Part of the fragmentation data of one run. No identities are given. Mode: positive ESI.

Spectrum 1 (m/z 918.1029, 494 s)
│ MZ │ Abund │
│ 154.8636 │ 25 │
│ 162.8426 │ 25 │
│ 189.1556 │ 25 │
│ 197.9159 │ 25 │
│ 204.0925 │ 25 │
│ 217.1525 │ 25 │
│ 218.1601 │ 25 │
│ 245.1362 │ 50 │
│ 263.8079 │ 25 │
│ 281.8043 │ 25 │
│ 288.0575 │ 25 │
│ 296.7543 │ 25 │
│ 343.6646 │ 25 │
│ 421.7390 │ 25 │
│ 487.1859 │ 25 │
│ 488.2226 │ 25 │
│ 531.3968 │ 25 │
│ 546.2034 │ 25 │
│ 561.2435 │ 25 │
│ 580.8895 │ 25 │
│ 608.4451 │ 25 │
│ 660.1749 │ 25 │
│ 709.5381 │ 25 │
│ 713.3879 │ 50 │
│ 715.3862 │ 50 │
│ 827.9771 │ 75 │
│ 828.2965 │ 100 │
│ 828.4664 │ 50 │

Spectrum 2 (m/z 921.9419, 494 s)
│ MZ │ Abund │
│ 86.0977 │ 100 │
│ 147.1071 │ 100 │
│ 148.1436 │ 100 │
│ 212.8744 │ 100 │
│ 213.2621 │ 100 │
│ 217.1421 │ 100 │
│ 271.1628 │ 100 │
│ 287.1399 │ 100 │
│ 288.0980 │ 100 │
│ 317.7319 │ 100 │
│ 331.0657 │ 100 │
│ 414.9409 │ 100 │
│ 415.8948 │ 100 │
│ 433.3654 │ 100 │
│ 477.5097 │ 100 │
│ 513.7758 │ 100 │
│ 530.0629 │ 100 │
│ 564.5377 │ 100 │
│ 575.7355 │ 100 │
│ 596.9595 │ 100 │
│ 616.3362 │ 100 │
│ 662.0612 │ 100 │
│ 670.4443 │ 100 │
│ 678.1555 │ 100 │
│ 687.4205 │ 100 │
│ 707.7236 │ 100 │
│ 770.7764 │ 100 │
│ 789.9660 │ 100 │

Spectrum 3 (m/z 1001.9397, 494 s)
│ MZ │ Abund │
│ 162.8606 │ 33 │
│ 184.0777 │ 33 │
│ 217.1442 │ 33 │
│ 233.8600 │ 33 │
│ 245.1362 │ 33 │
│ 296.0019 │ 33 │
│ 322.7517 │ 33 │
│ 324.0027 │ 33 │
│ 367.3804 │ 33 │
│ 388.8441 │ 33 │
│ 439.2010 │ 33 │
│ 450.4256 │ 33 │
│ 457.4711 │ 33 │
│ 464.0807 │ 33 │
│ 487.9866 │ 33 │
│ 494.4998 │ 33 │
│ 501.7956 │ 33 │
│ 548.0871 │ 67 │
│ 624.8051 │ 33 │
│ 635.0269 │ 33 │
│ 671.5037 │ 33 │
│ 715.3636 │ 33 │
│ 715.5441 │ 33 │
│ 761.2779 │ 33 │
│ 784.3394 │ 33 │
│ 898.0241 │ 67 │
│ 979.2664 │ 67 │
│ 979.6490 │ 100 │

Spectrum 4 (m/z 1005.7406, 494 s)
│ MZ │ Abund │
│ 70.0680 │ 33 │
│ 88.0002 │ 33 │
│ 161.1344 │ 33 │
│ 184.0625 │ 33 │
│ 212.1103 │ 33 │
│ 262.0509 │ 33 │
│ 322.2470 │ 33 │
│ 370.3062 │ 33 │
│ 497.5609 │ 33 │
│ 521.5842 │ 33 │
│ 542.0237 │ 33 │
│ 728.7281 │ 33 │
│ 758.0358 │ 33 │
│ 761.0918 │ 67 │
│ 790.6100 │ 33 │
│ 823.8292 │ 33 │
│ 843.4233 │ 67 │
│ 897.6577 │ 33 │
│ 897.8472 │ 33 │
│ 907.7832 │ 33 │
│ 908.0839 │ 33 │
│ 979.2488 │ 67 │
│ 1001.8284 │ 67 │
│ 1001.9440 │ 100 │
│ 1002.1176 │ 100 │
│ 1002.3355 │ 67 │
│ 1002.5269 │ 67 │
│ 1005.7511 │ 67 │

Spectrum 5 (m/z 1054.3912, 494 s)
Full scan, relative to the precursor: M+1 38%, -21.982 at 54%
│ MZ │ Abund │
│ 202.0477 │ 1 │
│ 265.0786 │ 1 │
│ 281.0569 │ 1 │
│ 294.1984 │ 1 │
│ 309.0963 │ 1 │
│ 324.3570 │ 1 │
│ 351.3406 │ 1 │
│ 361.3953 │ 1 │
│ 385.9204 │ 1 │
│ 426.0387 │ 1 │
│ 429.8647 │ 1 │
│ 460.4850 │ 1 │
│ 506.9687 │ 1 │
│ 527.7746 │ 1 │
│ 529.3772 │ 1 │
│ 630.6500 │ 1 │
│ 660.9623 │ 1 │
│ 698.6863 │ 1 │
│ 746.4261 │ 1 │
│ 773.8775 │ 1 │
│ 781.2449 │ 1 │
│ 791.9106 │ 1 │
│ 855.6094 │ 1 │
│ 979.6446 │ 2 │
│ 979.7458 │ 2 │
│ 1005.5327 │ 4 │
│ 1005.7288 │ 4 │
│ 1054.3845 │ 100 │

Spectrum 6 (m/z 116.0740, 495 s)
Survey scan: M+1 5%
│ MZ │ Abund │
│ 41.0407 │ 9 │
│ 42.0352 │ 4 │
│ 43.0545 │ 4 │
│ 48.0504 │ 4 │
│ 48.9715 │ 4 │
│ 50.9020 │ 4 │
│ 51.9329 │ 4 │
│ 52.0423 │ 4 │
│ 54.9490 │ 4 │
│ 57.9538 │ 4 │
│ 60.0458 │ 4 │
│ 61.8893 │ 4 │
│ 62.0475 │ 4 │
│ 62.9619 │ 9 │
│ 66.0431 │ 4 │
│ 68.0499 │ 4 │
│ 70.0656 │ 100 │
│ 71.1011 │ 4 │
│ 71.9986 │ 4 │
│ 73.9313 │ 4 │
│ 79.9194 │ 4 │
│ 80.0225 │ 4 │
│ 80.9795 │ 4 │
│ 81.1099 │ 4 │
│ 83.0848 │ 4 │
│ 86.0455 │ 4 │
│ 91.0935 │ 4 │
│ 98.9917 │ 9 │

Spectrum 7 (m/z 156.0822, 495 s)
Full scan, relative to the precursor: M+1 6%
│ MZ │ Abund │
│ 41.0398 │ 2 │
│ 56.0504 │ 9 │
│ 66.0362 │ 2 │
│ 68.0511 │ 4 │
│ 81.0466 │ 10 │
│ 82.0543 │ 16 │
│ 83.0618 │ 62 │
│ 93.0474 │ 35 │
│ 95.0618 │ 8 │
│ 110.0748 │ 100 │

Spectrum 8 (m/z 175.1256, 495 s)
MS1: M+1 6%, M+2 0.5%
│ MZ │ Abund │
│ 43.0305 │ 1 │
│ 60.0567 │ 9 │
│ 70.0668 │ 100 │
│ 71.0525 │ 2 │
│ 72.0809 │ 1 │
│ 116.0744 │ 3 │
│ 130.1014 │ 3 │

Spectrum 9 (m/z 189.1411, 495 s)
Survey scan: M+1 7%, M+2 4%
│ MZ │ Abund │
│ 43.0314 │ 1 │
│ 44.0142 │ 1 │
│ 57.0459 │ 1 │
│ 60.0567 │ 15 │
│ 67.0542 │ 2 │
│ 69.0763 │ 1 │
│ 70.0668 │ 100 │
│ 71.0537 │ 2 │
│ 72.0809 │ 3 │
│ 74.0691 │ 2 │
│ 84.0819 │ 36 │
│ 85.0719 │ 1 │
│ 86.1016 │ 3 │
│ 88.0794 │ 1 │
│ 97.0826 │ 1 │
│ 106.9071 │ 3 │
│ 116.0713 │ 4 │
│ 130.0886 │ 4 │
│ 144.1190 │ 9 │
│ 172.1174 │ 1 │

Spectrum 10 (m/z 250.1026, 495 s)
│ MZ │ Abund │
│ 50.9953 │ 33 │
│ 57.0374 │ 33 │
│ 59.0513 │ 33 │
│ 70.0750 │ 33 │
│ 72.0821 │ 33 │
│ 84.0806 │ 100 │
│ 86.9946 │ 33 │
│ 97.0286 │ 100 │
│ 100.0727 │ 33 │
│ 101.0635 │ 33 │
│ 107.0539 │ 33 │
│ 110.0925 │ 33 │
│ 112.0252 │ 67 │
│ 121.0830 │ 33 │
│ 133.0287 │ 33 │
│ 136.0656 │ 67 │
│ 140.0252 │ 67 │
│ 144.1190 │ 33 │
│ 158.0276 │ 33 │
│ 173.0183 │ 33 │
│ 176.0595 │ 33 │
│ 181.7854 │ 33 │
│ 186.0278 │ 33 │
│ 193.8190 │ 33 │
│ 204.1185 │ 33 │
│ 205.0654 │ 33 │
│ 232.1203 │ 33 │
│ 250.0987 │ 67 │

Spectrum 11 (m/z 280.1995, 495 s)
│ MZ │ Abund │
│ 42.0361 │ 7 │
│ 57.0724 │ 20 │
│ 78.9862 │ 27 │
│ 84.0819 │ 13 │
│ 102.0947 │ 13 │
│ 104.1010 │ 7 │
│ 108.0173 │ 7 │
│ 111.9702 │ 7 │
│ 112.8448 │ 7 │
│ 120.0829 │ 7 │
│ 121.0335 │ 7 │
│ 122.0328 │ 7 │
│ 131.0666 │ 7 │
│ 136.9326 │ 13 │
│ 144.0937 │ 7 │
│ 145.0908 │ 7 │
│ 149.0241 │ 100 │
│ 150.0312 │ 95 │
│ 151.1263 │ 20 │
│ 152.0589 │ 7 │
│ 173.0590 │ 20 │
│ 175.1247 │ 7 │
│ 180.0652 │ 7 │
│ 196.1012 │ 13 │
│ 201.0541 │ 13 │
│ 202.0577 │ 27 │
│ 216.1368 │ 27 │
│ 262.1897 │ 27 │

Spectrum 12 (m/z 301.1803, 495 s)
│ MZ │ Abund │
│ 70.0680 │ 33 │
│ 72.0821 │ 100 │
│ 85.0797 │ 100 │
│ 107.0830 │ 33 │
│ 120.0629 │ 33 │
│ 138.1143 │ 33 │
│ 142.0630 │ 33 │
│ 142.9505 │ 67 │
│ 146.0267 │ 33 │
│ 149.0241 │ 33 │
│ 150.0036 │ 33 │
│ 151.8199 │ 33 │
│ 156.1587 │ 67 │
│ 175.1358 │ 33 │
│ 180.9810 │ 67 │
│ 184.0892 │ 67 │
│ 187.1046 │ 33 │
│ 200.9286 │ 33 │
│ 211.1024 │ 33 │
│ 214.9751 │ 29 │
│ 215.0823 │ 29 │
│ 230.1439 │ 33 │
│ 237.7467 │ 33 │
│ 239.0877 │ 33 │
│ 240.9100 │ 33 │
│ 242.1244 │ 67 │
│ 265.9281 │ 33 │
│ 280.2070 │ 33 │

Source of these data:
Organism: Homo sapiens
MS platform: ABI Sciex 6600 TripleTOF
Preparation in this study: Cells extracted with acetonitrile:methanol:water 2:2:1 with labeled internal standards, homogenized, sonicated, dried, reconstituted in 50% acetonitrile; HILIC (BEH Amide) UPLC with TripleTOF 6600 IDA, positive mode.
Genotype: YEATS7 knockdown
Material: breast cancer cells
Strain: MCF-7
Sample: chromatography: Reversed phase; ACQUITY UPLC BEH Amide (100 x 2.1mm,1.7um)
Title: Untargeted metabolomic profile in control and YEATS4 knockdown MCF-7 cells
Repository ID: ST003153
